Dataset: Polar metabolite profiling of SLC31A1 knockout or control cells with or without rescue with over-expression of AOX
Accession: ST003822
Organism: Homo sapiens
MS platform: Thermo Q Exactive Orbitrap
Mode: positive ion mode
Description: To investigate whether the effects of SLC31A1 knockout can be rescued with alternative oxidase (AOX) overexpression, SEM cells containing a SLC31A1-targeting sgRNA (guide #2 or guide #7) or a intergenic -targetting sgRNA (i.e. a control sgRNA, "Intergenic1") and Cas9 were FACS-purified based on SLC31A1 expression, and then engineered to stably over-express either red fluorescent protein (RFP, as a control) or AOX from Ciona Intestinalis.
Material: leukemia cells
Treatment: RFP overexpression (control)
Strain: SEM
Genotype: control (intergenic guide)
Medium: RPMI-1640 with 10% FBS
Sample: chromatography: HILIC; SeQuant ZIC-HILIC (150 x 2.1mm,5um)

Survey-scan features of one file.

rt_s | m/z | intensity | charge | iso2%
298 | 200.103 | 2.8e4 | - | -
300 | 245.095 | 3.8e4 | - | -
300 | 147.055 | 2.8e4 | - | -
301 | 127.050 | 5.9e4 | - | -
301 | 179.064 | 3.5e4 | - | -
301 | 90.547 | 3.0e4 | - | -
301 | 167.034 | 2.6e4 | - | -
304 | 810.002 | 1.4e5 | - | -
304 | 198.087 | 7.1e4 | - | -
304 | 166.050 | 4.7e4 | - | -
304 | 112.022 | 4.0e4 | - | -
304 | 288.071 | 3.3e4 | - | -
304 | 145.985 | 3.2e4 | - | -
306 | 224.055 | 3.4e4 | - | -
306 | 179.082 | 3.2e4 | - | -
306 | 140.034 | 2.9e4 | - | -
306 | 217.107 | 2.9e4 | - | -
306 | 178.036 | 2.8e4 | - | -
307 | 298.103 | 6.6e4 | - | -
307 | 382.069 | 2.7e4 | - | -
309 | 146.980 | 2.4e5 | - | -
309 | 157.061 | 1.3e5 | - | -
309 | 869.937 | 1.2e5 | - | -
309 | 309.126 | 8.3e4 | - | -
309 | 403.004 | 6.0e4 | - | -
309 | 398.975 | 5.3e4 | - | -
309 | 355.064 | 3.9e4 | - | -
309 | 308.097 | 3.4e4 | - | -
309 | 226.132 | 3.4e4 | - | -
309 | 305.133 | 2.8e4 | - | -
310 | 454.054 | 2.8e5 | 1 | -
310 | 286.092 | 1.2e5 | - | -
310 | 187.071 | 1.2e5 | - | -
310 | 209.059 | 1.1e5 | - | -
310 | 304.066 | 1.0e5 | - | -
310 | 124.022 | 8.2e4 | - | -
310 | 242.077 | 2.6e4 | - | -
312 | 215.066 | 2.8e5 | 1 | -
312 | 275.076 | 2.2e5 | - | -
312 | 413.081 | 7.7e4 | - | -
312 | 157.043 | 7.4e4 | - | -
312 | 144.102 | 7.2e4 | - | -
312 | 245.113 | 5.9e4 | - | -
312 | 286.055 | 4.9e4 | - | -
312 | 241.082 | 4.8e4 | - | -
312 | 258.061 | 4.2e4 | - | -
312 | 329.061 | 3.7e4 | - | -
312 | 181.090 | 3.6e4 | - | -
312 | 199.108 | 3.4e4 | - | -
312 | 172.097 | 3.2e4 | - | -
312 | 267.098 | 3.1e4 | - | -
312 | 153.091 | 2.8e4 | - | -
313 | 438.059 | 2.1e5 | 1 | -
313 | 285.071 | 1.6e5 | - | -
313 | 242.066 | 1.3e5 | - | -
313 | 148.097 | 1.1e5 | - | -
313 | 132.096 | 8.2e4 | - | -
313 | 140.107 | 6.7e4 | - | -
313 | 271.038 | 6.6e4 | - | -
313 | 159.121 | 3.7e4 | - | -
315 | 697.015 | 8.9e4 | 1 | -
315 | 395.071 | 5.1e4 | - | -
315 | 198.076 | 3.9e4 | - | -
315 | 286.103 | 3.9e4 | - | -
315 | 103.955 | 3.8e4 | - | -
315 | 156.085 | 3.3e4 | - | -
315 | 227.139 | 2.7e4 | - | -
316 | 287.087 | 1.3e5 | - | -
316 | 257.072 | 7.0e4 | - | -
316 | 345.085 | 4.3e4 | - | -
316 | 369.091 | 3.8e4 | - | -
316 | 136.076 | 3.4e4 | - | -
316 | 283.092 | 3.2e4 | - | -
316 | 108.044 | 2.8e4 | - | -
318 | 174.057 | 8.3e4 | - | -
318 | 296.123 | 7.7e4 | - | -
318 | 385.087 | 4.8e4 | - | -
318 | 145.061 | 4.4e4 | - | -
318 | 493.120 | 4.0e4 | - | -
318 | 368.107 | 3.9e4 | - | -
318 | 255.097 | 3.7e4 | - | -
318 | 813.678 | 3.7e4 | - | -
318 | 403.097 | 3.5e4 | - | -
318 | 141.123 | 3.2e4 | - | -
319 | 163.071 | 2.2e5 | - | -
319 | 206.102 | 2.1e5 | - | -
319 | 209.092 | 9.3e4 | - | -
319 | 132.097 | 9.0e4 | - | -
319 | 139.113 | 5.0e4 | - | -
319 | 290.269 | 4.1e4 | - | -
319 | 384.085 | 3.2e4 | - | -
319 | 329.097 | 2.9e4 | - | -
321 | 127.061 | 1.1e5 | - | -
321 | 528.074 | 9.5e4 | - | -
321 | 274.092 | 5.4e4 | - | -
321 | 535.091 | 4.2e4 | - | -
321 | 196.080 | 4.0e4 | - | -
321 | 185.083 | 3.7e4 | - | -
321 | 178.050 | 3.3e4 | - | -
322 | 203.055 | 2.1e5 | - | -
322 | 215.055 | 1.2e5 | - | -
322 | 288.107 | 9.9e4 | - | -
322 | 112.039 | 7.1e4 | - | -
322 | 402.095 | 4.5e4 | - | -
322 | 150.055 | 4.5e4 | - | -
322 | 279.097 | 4.0e4 | - | -
322 | 136.112 | 3.7e4 | - | -
322 | 360.111 | 3.4e4 | - | -
322 | 357.092 | 3.4e4 | - | -
322 | 734.564 | 3.3e4 | - | -
322 | 226.119 | 2.6e4 | - | -
324 | 86.060 | 3.5e5 | - | -
324 | 283.038 | 3.2e5 | - | -
324 | 361.123 | 2.1e5 | - | -
324 | 366.074 | 1.5e5 | - | -
324 | 154.097 | 1.0e5 | - | -
324 | 190.082 | 1.0e5 | - | -
324 | 314.134 | 8.5e4 | - | -
324 | 132.106 | 7.6e4 | - | -
324 | 164.055 | 7.0e4 | - | -
324 | 560.043 | 6.7e4 | - | -
324 | 182.067 | 6.2e4 | - | -
324 | 187.181 | 5.4e4 | - | -
324 | 243.097 | 4.7e4 | - | -
324 | 629.991 | 4.5e4 | - | -
324 | 328.102 | 4.1e4 | - | -
324 | 295.211 | 3.5e4 | - | -
324 | 192.066 | 3.4e4 | - | -
324 | 164.082 | 3.2e4 | - | -
324 | 140.125 | 3.1e4 | - | -
324 | 194.092 | 3.1e4 | - | -
324 | 317.097 | 3.0e4 | - | -
324 | 305.134 | 2.9e4 | - | -
324 | 200.092 | 2.6e4 | - | -
325 | 129.066 | 2.5e5 | - | -
325 | 158.045 | 1.2e5 | - | -
325 | 316.101 | 6.9e4 | - | -
325 | 285.108 | 6.6e4 | - | -
325 | 205.090 | 6.1e4 | - | -
325 | 323.086 | 5.0e4 | - | -
327 | 477.949 | 6.2e4 | - | -
327 | 157.050 | 4.7e4 | - | -
327 | 251.095 | 3.9e4 | - | -
327 | 187.079 | 2.8e4 | - | -
327 | 254.011 | 2.6e4 | - | -
328 | 130.086 | 9.1e4 | - | -
328 | 552.020 | 3.4e4 | - | -
328 | 790.616 | 3.4e4 | - | -
328 | 435.937 | 3.0e4 | - | -
328 | 303.118 | 2.9e4 | - | -
328 | 295.139 | 2.9e4 | - | -
328 | 302.086 | 2.8e4 | - | -
330 | 158.118 | 3.7e5 | - | -
330 | 300.064 | 5.5e4 | - | -
330 | 417.019 | 4.7e4 | - | -
330 | 112.051 | 4.5e4 | - | -
330 | 261.060 | 4.5e4 | - | -
330 | 197.045 | 4.0e4 | - | -
330 | 198.149 | 3.9e4 | - | -
330 | 721.501 | 3.8e4 | - | -
330 | 294.116 | 3.5e4 | - | -
330 | 140.034 | 3.1e4 | - | -
330 | 338.097 | 3.0e4 | - | -
331 | 262.092 | 3.4e5 | - | -
331 | 217.118 | 1.4e5 | - | -
331 | 155.045 | 7.6e4 | - | -
331 | 130.061 | 7.1e4 | - | -
331 | 118.081 | 6.7e4 | - | -
331 | 375.091 | 5.1e4 | - | -
331 | 179.064 | 4.9e4 | - | -
331 | 211.169 | 3.9e4 | - | -
331 | 536.166 | 3.5e4 | - | -
331 | 193.002 | 3.4e4 | - | -
331 | 311.179 | 2.9e4 | - | -
332 | 175.107 | 1.0e5 | - | -
332 | 292.113 | 7.0e4 | - | -
332 | 386.118 | 4.2e4 | - | -
332 | 313.175 | 3.8e4 | - | -
332 | 227.055 | 3.6e4 | - | -
332 | 304.150 | 3.5e4 | - | -
332 | 373.123 | 3.3e4 | - | -
332 | 185.100 | 3.3e4 | - | -
332 | 317.086 | 3.0e4 | - | -
334 | 114.066 | 9.9e4 | - | -
334 | 362.079 | 7.4e4 | - | -
334 | 136.039 | 5.9e4 | - | -
334 | 284.041 | 4.9e4 | - | -
334 | 193.143 | 3.6e4 | - | -
334 | 284.124 | 2.9e4 | - | -
335 | 206.066 | 9.7e4 | - | -
335 | 106.086 | 9.6e4 | - | -
335 | 127.073 | 7.6e4 | - | -
335 | 182.190 | 3.9e4 | - | -
335 | 237.170 | 3.6e4 | - | -
335 | 209.044 | 3.5e4 | - | -
335 | 90.547 | 3.5e4 | - | -
335 | 310.111 | 3.4e4 | - | -
337 | 118.052 | 6.7e4 | - | -
337 | 185.083 | 5.6e4 | - | -
337 | 196.108 | 5.4e4 | - | -
337 | 365.090 | 4.5e4 | - | -
337 | 207.018 | 4.4e4 | - | -
337 | 132.061 | 4.0e4 | - | -
337 | 139.075 | 4.0e4 | - | -
337 | 203.175 | 2.9e4 | - | -
338 | 289.072 | 7.3e4 | - | -
338 | 119.083 | 5.9e4 | - | -
338 | 263.095 | 5.3e4 | - | -
338 | 227.066 | 4.6e4 | - | -
338 | 195.088 | 4.5e4 | - | -
338 | 367.004 | 4.2e4 | - | -
338 | 185.045 | 4.1e4 | - | -
338 | 103.039 | 3.9e4 | - | -
340 | 118.090 | 1.1e5 | - | -
340 | 197.092 | 8.5e4 | - | -
341 | 315.118 | 2.8e5 | 1 | -
341 | 162.076 | 2.5e5 | - | -
341 | 164.082 | 3.4e4 | - | -
341 | 246.097 | 3.3e4 | - | -
343 | 259.092 | 1.1e5 | - | -
343 | 319.065 | 1.1e5 | - | -
343 | 180.146 | 7.3e4 | - | -
343 | 217.071 | 5.4e4 | - | -
343 | 240.142 | 5.3e4 | - | -
343 | 154.074 | 4.8e4 | - | -
343 | 193.134 | 4.6e4 | - | -
343 | 288.088 | 4.6e4 | - | -
343 | 333.128 | 3.9e4 | - | -
343 | 275.124 | 3.8e4 | - | -
343 | 371.314 | 3.8e4 | - | -
343 | 94.065 | 3.6e4 | - | -
343 | 221.092 | 3.3e4 | - | -
343 | 257.113 | 3.1e4 | - | -
344 | 173.056 | 3.5e5 | - | -
344 | 176.139 | 2.5e5 | - | -
344 | 306.098 | 1.8e5 | 1 | -
344 | 216.086 | 1.8e5 | - | -
344 | 185.089 | 1.1e5 | - | -
344 | 113.071 | 8.9e4 | - | -
344 | 285.094 | 5.1e4 | - | -
344 | 318.117 | 4.9e4 | - | -
344 | 269.077 | 4.6e4 | - | -
344 | 329.086 | 4.5e4 | - | -
344 | 80.049 | 4.5e4 | - | -
344 | 293.098 | 3.8e4 | - | -
344 | 296.097 | 3.8e4 | - | -
346 | 138.116 | 3.1e5 | - | -
346 | 131.082 | 3.0e5 | - | -
346 | 118.082 | 1.3e5 | - | -
346 | 173.128 | 1.2e5 | - | -
346 | 305.102 | 5.6e4 | - | -
346 | 91.107 | 5.1e4 | - | -
346 | 185.085 | 5.0e4 | - | -
346 | 202.180 | 4.0e4 | - | -
347 | 120.061 | 9.9e4 | - | -
347 | 133.099 | 5.8e4 | - | -
347 | 118.092 | 5.5e4 | - | -
347 | 124.022 | 4.6e4 | - | -
347 | 153.091 | 4.3e4 | - | -
347 | 141.123 | 3.8e4 | - | -
347 | 148.097 | 3.5e4 | - | -
347 | 123.080 | 3.5e4 | - | -
347 | 184.097 | 3.1e4 | - | -
347 | 303.118 | 2.9e4 | - | -
349 | 200.103 | 6.2e4 | - | -
349 | 192.138 | 4.4e4 | - | -
349 | 138.122 | 4.4e4 | - | -
349 | 198.185 | 4.1e4 | - | -
350 | 225.087 | 1.2e5 | - | -
350 | 89.997 | 9.6e4 | - | -
350 | 390.119 | 8.3e4 | - | -
350 | 275.070 | 5.8e4 | - | -
350 | 392.118 | 5.3e4 | - | -
350 | 261.108 | 5.0e4 | - | -
350 | 150.027 | 3.9e4 | - | -
350 | 210.061 | 3.9e4 | - | -
350 | 299.123 | 3.6e4 | - | -
350 | 237.196 | 3.4e4 | - | -
350 | 357.091 | 3.4e4 | - | -
352 | 253.082 | 1.1e5 | - | -
352 | 128.143 | 4.1e4 | - | -
352 | 197.056 | 3.8e4 | - | -
352 | 284.124 | 3.6e4 | - | -
353 | 130.159 | 3.2e5 | - | -
353 | 162.009 | 3.4e4 | - | -
353 | 142.074 | 3.3e4 | - | -
355 | 912.005 | 7.0e4 | - | -
355 | 188.129 | 3.9e4 | - | -
356 | 352.320 | 4.7e4 | - | -
356 | 211.169 | 3.6e4 | - | -
358 | 144.085 | 7.7e4 | - | -
358 | 85.028 | 7.7e4 | - | -
358 | 144.081 | 5.3e4 | - | -
358 | 380.167 | 3.7e4 | - | -
358 | 235.081 | 3.4e4 | - | -
359 | 103.052 | 9.3e4 | - | -
359 | 134.118 | 8.4e4 | - | -
359 | 205.107 | 6.2e4 | - | -
359 | 136.022 | 5.5e4 | - | -
359 | 204.100 | 5.1e4 | - | -
359 | 124.021 | 4.3e4 | - | -
359 | 364.123 | 4.2e4 | - | -
359 | 306.081 | 3.7e4 | - | -
359 | 182.190 | 3.6e4 | - | -
359 | 167.107 | 3.6e4 | - | -
359 | 151.058 | 3.4e4 | - | -
359 | 313.175 | 2.6e4 | - | -
360 | 159.092 | 6.6e4 | - | -
360 | 198.149 | 3.2e4 | - | -
362 | 270.120 | 9.3e4 | - | -
362 | 146.060 | 7.5e4 | - | -
362 | 175.090 | 5.1e4 | - | -
362 | 274.274 | 4.9e4 | - | -
362 | 158.076 | 4.7e4 | - | -
362 | 393.289 | 4.2e4 | - | -
362 | 180.032 | 4.0e4 | - | -
362 | 132.081 | 4.0e4 | - | -
362 | 139.079 | 3.2e4 | - | -
362 | 578.001 | 3.1e4 | - | -
363 | 72.044 | 3.5e5 | - | -
363 | 74.060 | 2.5e5 | - | -
363 | 120.061 | 1.3e5 | - | -
363 | 250.109 | 1.2e5 | - | -
363 | 272.135 | 9.8e4 | - | -
363 | 205.118 | 9.2e4 | - | -
363 | 229.099 | 6.6e4 | - | -
363 | 113.023 | 5.5e4 | - | -
363 | 325.102 | 4.3e4 | - | -
363 | 577.005 | 4.2e4 | - | -
363 | 209.154 | 3.9e4 | - | -
363 | 94.065 | 3.4e4 | - | -
365 | 109.063 | 2.6e5 | - | -
365 | 498.027 | 4.3e4 | - | -
365 | 228.232 | 4.1e4 | - | -
365 | 174.112 | 3.6e4 | - | -
365 | 100.076 | 3.2e4 | - | -
365 | 294.226 | 3.0e4 | - | -
365 | 368.107 | 2.8e4 | - | -
366 | 157.071 | 6.8e4 | - | -
366 | 247.109 | 6.8e4 | - | -
366 | 185.165 | 6.4e4 | - | -
366 | 198.043 | 5.4e4 | - | -
366 | 273.108 | 3.2e4 | - | -
366 | 164.055 | 3.1e4 | - | -
366 | 108.044 | 3.0e4 | - | -
368 | 158.068 | 3.5e5 | - | -
368 | 155.069 | 3.4e5 | - | -
368 | 450.932 | 1.9e5 | 1 | -
368 | 576.002 | 1.5e5 | - | -
368 | 147.076 | 1.2e5 | - | -
368 | 137.045 | 1.1e5 | - | -
368 | 142.097 | 5.6e4 | - | -
368 | 518.033 | 4.8e4 | - | -
368 | 207.124 | 4.5e4 | - | -
368 | 369.091 | 4.1e4 | - | -
368 | 259.044 | 3.9e4 | - | -
368 | 142.123 | 3.3e4 | - | -
368 | 329.086 | 3.3e4 | - | -
369 | 120.062 | 1.0e5 | - | -
369 | 155.075 | 6.0e4 | - | -
369 | 120.100 | 5.5e4 | - | -
369 | 192.138 | 4.4e4 | - | -
369 | 536.166 | 4.3e4 | - | -
369 | 557.991 | 4.3e4 | - | -
369 | 90.547 | 3.9e4 | - | -
369 | 358.367 | 3.7e4 | - | -
369 | 307.113 | 3.2e4 | - | -
371 | 345.086 | 5.9e4 | - | -
371 | 290.269 | 4.4e4 | - | -
372 | 466.906 | 5.0e4 | - | -
372 | 123.081 | 2.9e4 | - | -
374 | 271.093 | 3.7e4 | - | -
375 | 187.079 | 3.4e4 | - | -
375 | 172.097 | 2.8e4 | - | -
377 | 182.067 | 1.7e5 | - | -
377 | 304.149 | 1.2e5 | - | -
377 | 215.074 | 6.0e4 | - | -
377 | 203.099 | 5.5e4 | - | -
377 | 457.303 | 3.8e4 | - | -
377 | 241.082 | 3.6e4 | - | -
377 | 319.093 | 3.1e4 | - | -
377 | 289.072 | 2.7e4 | - | -
378 | 198.149 | 3.6e4 | - | -
378 | 353.005 | 3.5e4 | - | -
378 | 208.154 | 3.1e4 | - | -
380 | 100.112 | 3.3e5 | - | -
380 | 233.085 | 1.0e5 | - | -
380 | 144.138 | 6.5e4 | - | -
380 | 352.013 | 5.1e4 | - | -
380 | 178.050 | 3.3e4 | - | -
380 | 124.022 | 3.2e4 | - | -
381 | 367.004 | 4.2e4 | - | -
381 | 501.002 | 3.4e4 | - | -
383 | 364.988 | 1.4e5 | - | -
383 | 102.058 | 9.1e4 | - | -
383 | 516.979 | 3.6e4 | - | -
383 | 350.001 | 3.2e4 | - | -
383 | 284.041 | 3.1e4 | - | -
383 | 187.181 | 2.9e4 | - | -
384 | 178.123 | 2.2e5 | - | -
